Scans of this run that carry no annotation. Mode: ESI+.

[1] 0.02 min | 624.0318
393.970	3
475.990	4
477.986	5
540.005	11
558.017	4
622.028	100

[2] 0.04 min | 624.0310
455.987	3
477.989	4
540.005	13
558.016	5
622.028	100

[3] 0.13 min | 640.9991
170.973	23
231.946	23
264.867	25
300.786	22
332.957	22
383.917	22
387.810	22
387.842	26
411.856	27
474.447	21
506.912	20
542.025	31
564.678	21
569.664	21
582.027	26
602.018	100
603.032	34
623.337	20

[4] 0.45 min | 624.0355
477.987	5
540.006	12
558.017	5
622.029	100
624.031	3

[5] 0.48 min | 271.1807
110.034	11
114.945	6
115.084	6
119.038	13
121.078	6
130.085	7
137.047	100
137.075	7
138.047	11
158.981	6
169.952	6
170.911	8
175.112	7
180.905	6
181.094	6
190.938	8
192.893	6
193.964	7

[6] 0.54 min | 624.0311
455.988	4
477.990	4
540.006	11
558.016	4
622.028	100

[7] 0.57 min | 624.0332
393.971	4
475.993	3
477.987	6
540.006	13
558.016	4
622.029	100

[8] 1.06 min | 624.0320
393.970	3
475.994	4
477.988	5
540.005	13
558.015	4
622.028	100

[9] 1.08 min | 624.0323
393.970	3
477.988	5
540.005	15
558.015	4
622.029	100

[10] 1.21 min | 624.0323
393.970	4
455.987	3
475.994	4
477.987	4
540.005	15
558.015	4
622.028	100

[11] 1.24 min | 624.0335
455.986	3
477.989	4
540.005	11
558.015	4
622.029	100

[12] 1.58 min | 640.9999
187.949	16
277.119	18
289.910	16
338.779	16
356.958	19
409.977	17
423.243	16
428.068	16
457.960	19
503.338	19
507.728	20
518.001	19
562.029	26
563.969	16
602.021	100
618.829	17
622.028	17
639.299	17

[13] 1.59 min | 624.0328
393.970	3
477.988	5
540.005	15
558.016	6
622.028	100
624.032	3

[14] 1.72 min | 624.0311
475.992	4
477.989	5
540.004	13
558.015	4
622.028	100

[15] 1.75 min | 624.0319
393.968	3
477.987	4
540.005	12
558.014	4
622.028	100
624.033	3

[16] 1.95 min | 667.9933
318.831	4
347.739	4
425.018	4
434.980	4
457.981	4
465.233	5
477.981	5
478.997	3
482.261	4
494.978	4
520.784	4
539.993	9
540.997	5
592.281	4
603.009	4
622.028	100
623.024	19
624.031	11

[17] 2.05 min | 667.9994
136.056	6
374.904	4
396.362	5
413.174	4
455.977	5
475.998	4
477.990	7
487.208	4
513.475	4
526.317	4
539.997	11
545.957	4
558.009	7
563.752	4
583.023	4
622.027	100
623.036	15
624.020	5

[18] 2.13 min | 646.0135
187.072	9
359.233	10
359.267	11
400.832	11
410.202	9
415.467	9
426.804	11
457.785	10
479.742	8
504.772	8
506.867	9
511.461	10
517.845	14
529.958	9
563.732	8
574.539	10
624.033	10
644.008	100

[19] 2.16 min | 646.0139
119.050	13
176.937	12
284.302	9
321.220	8
333.019	8
438.853	8
444.269	11
462.473	8
496.414	12
499.817	9
506.329	9
568.482	9
574.124	10
625.391	9
629.244	9
643.815	10
644.007	100
646.019	18

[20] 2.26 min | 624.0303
455.988	3
477.989	5
540.005	12
558.016	4
622.028	100
624.031	3

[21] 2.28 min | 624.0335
455.988	3
475.991	3
477.988	5
540.003	15
558.017	6
622.029	100
624.032	3

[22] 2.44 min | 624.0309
475.993	4
477.988	5
540.006	15
558.013	4
622.029	100

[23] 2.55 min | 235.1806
86.099	10
87.100	9
100.917	8
131.071	9
134.098	12
144.083	8
147.074	10
150.093	9
152.900	8
160.077	8
160.975	10
164.892	8
170.997	9
190.924	9
204.990	9
208.927	9
215.073	8
235.180	100

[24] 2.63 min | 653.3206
112.085	14
120.079	20
175.118	17
241.132	13
259.114	13
259.145	19
277.124	12
335.197	11
360.155	10
405.844	10
428.026	9
461.213	11
497.754	9
526.769	10
609.296	11
622.013	15
622.044	12
653.325	100

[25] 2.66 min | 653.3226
120.079	39
158.095	10
175.120	10
203.105	12
231.107	7
259.112	8
259.138	12
276.164	15
277.116	7
360.189	8
378.158	8
379.162	8
417.185	7
461.201	10
610.305	7
622.035	10
636.300	8
653.322	100

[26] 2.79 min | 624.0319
393.970	4
475.994	3
477.990	5
540.005	14
558.015	4
622.029	100
624.032	3

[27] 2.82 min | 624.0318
393.969	3
475.992	3
477.988	5
540.005	17
558.015	4
622.029	100

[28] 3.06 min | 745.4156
225.121	15
253.167	23
400.242	11
403.122	11
413.485	11
457.287	12
470.295	11
481.273	17
549.303	13
584.157	13
598.044	16
622.031	26
624.625	11
655.217	12
669.626	12
705.976	13
742.355	12
745.414	100

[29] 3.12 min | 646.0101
175.125	13
190.034	15
216.130	15
226.109	15
241.091	17
260.140	15
345.700	14
353.788	15
386.165	14
446.032	13
451.970	14
531.713	15
541.973	16
560.599	14
561.589	14
584.306	15
643.346	14
644.009	100

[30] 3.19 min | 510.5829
110.071	45
129.101	21
136.075	100
157.097	17
158.091	21
175.118	29
185.131	17
201.087	20
209.103	40
258.110	17
269.126	20
287.138	20
304.157	25
337.200	17
408.238	16
417.249	18
488.281	29
493.250	17

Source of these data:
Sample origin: Homo sapiens
MS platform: maXis
Material: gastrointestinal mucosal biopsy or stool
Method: aqueous extract, maXis
Data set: Human dataset
Repository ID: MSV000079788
